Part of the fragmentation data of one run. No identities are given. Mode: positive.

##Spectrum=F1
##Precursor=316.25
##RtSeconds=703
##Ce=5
Product m/z,rel. int.
316.25,1000
79.05,303
148.10,295
186.87,246
107.93,238
148.03,229
98.29,221
217.13,205
187.02,197
133.96,188
166.97,188
74.26,156
201.47,148
247.12,139
134.27,139
257.18,131

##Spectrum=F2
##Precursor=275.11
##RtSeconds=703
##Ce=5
Product m/z,rel. int.
275.11,1000
201.05,543
185.56,287
201.05,231
181.11,213
105.07,212
105.07,206
233.07,164
259.22,164
222.89,148
223.67,148
211.15,139
169.04,137
171.12,115

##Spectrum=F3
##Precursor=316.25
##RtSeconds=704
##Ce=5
Product m/z,rel. int.
316.26,1000
316.26,803
312.54,781
184.29,533
234.89,515
110.72,479
131.28,373
180.26,355
105.54,337
245.12,302
151.10,284

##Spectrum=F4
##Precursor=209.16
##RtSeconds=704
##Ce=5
Product m/z,rel. int.
209.16,1000
99.06,595
169.23,522
80.02,432
105.44,406
169.14,351
129.04,342
146.92,333
166.21,324
125.85,288
142.29,279
173.03,270
62.42,258
172.57,243
65.53,234
130.84,234
149.32,216
139.62,198
141.08,198
147.93,180
120.38,171
123.29,171

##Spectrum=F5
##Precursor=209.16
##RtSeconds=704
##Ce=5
Product m/z,rel. int.
209.16,1000
95.08,413
146.80,210
117.96,203
193.10,174
179.04,167
137.16,159
177.02,138
164.07,130
89.53,123
95.96,114
82.07,109

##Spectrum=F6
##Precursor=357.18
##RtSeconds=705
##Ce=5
Product m/z,rel. int.
135.59,1000
60.73,943
179.03,820
295.24,773
53.56,736
292.99,736
179.04,731
64.33,697
89.65,660
275.58,641
340.82,641
96.51,585
274.22,585
50.33,566
229.58,547
95.38,547
205.46,528
52.02,527
227.23,509
150.09,434
245.24,434
352.83,434

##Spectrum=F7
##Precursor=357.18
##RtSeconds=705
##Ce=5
Product m/z,rel. int.
252.64,1000
268.31,607
195.03,559
357.12,405
237.07,393
179.03,345
201.13,345
228.33,309
259.10,309
204.88,286
240.09,286
357.21,286
117.48,273
357.02,271
357.01,256
318.86,250
352.93,250
357.07,226
197.11,214
210.52,214
236.44,212
250.49,190

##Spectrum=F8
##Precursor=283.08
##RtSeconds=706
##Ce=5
Product m/z,rel. int.
283.08,1000
241.07,701
243.89,667
283.09,639
257.07,573
81.86,506
55.42,480
241.07,472
178.61,467
93.20,427
153.31,427
79.83,413
177.12,400
113.98,373
129.02,373
161.57,347
222.16,347
187.15,333
199.21,333
62.20,329
66.54,320
132.10,320

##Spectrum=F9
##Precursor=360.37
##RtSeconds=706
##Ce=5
Product m/z,rel. int.
360.37,1000
268.30,366
355.96,241
68.07,180
156.41,176
168.05,171
140.43,153
239.85,144
286.86,144
119.09,134
213.07,130
165.75,125
302.61,97
121.46,83
302.27,83
329.26,74

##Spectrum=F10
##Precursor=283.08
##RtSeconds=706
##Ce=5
Product m/z,rel. int.
243.89,1000
241.07,644
283.09,640
54.38,612
197.96,461
119.05,408
213.04,375
174.87,365
283.27,365
283.08,352
98.96,322
283.18,290
175.87,258
244.34,258
225.17,247
260.03,247
275.01,247
79.28,236
159.12,236
57.78,225
203.98,215

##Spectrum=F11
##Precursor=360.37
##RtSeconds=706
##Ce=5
Product m/z,rel. int.
360.37,1000
174.97,243
157.28,160
241.07,146
333.95,141
268.31,117
318.91,107

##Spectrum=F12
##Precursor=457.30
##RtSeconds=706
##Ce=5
Product m/z,rel. int.
457.30,1000
448.18,919
113.79,375
293.36,375
345.43,288
425.27,269
430.08,238
211.15,219
354.98,194
299.40,162
339.96,150
423.75,150
99.80,137
108.56,137
239.73,137
343.30,137
416.92,137
80.71,131
342.29,125
237.08,119
381.46,119
426.27,106

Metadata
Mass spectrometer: Waters SYNAPT G2-S
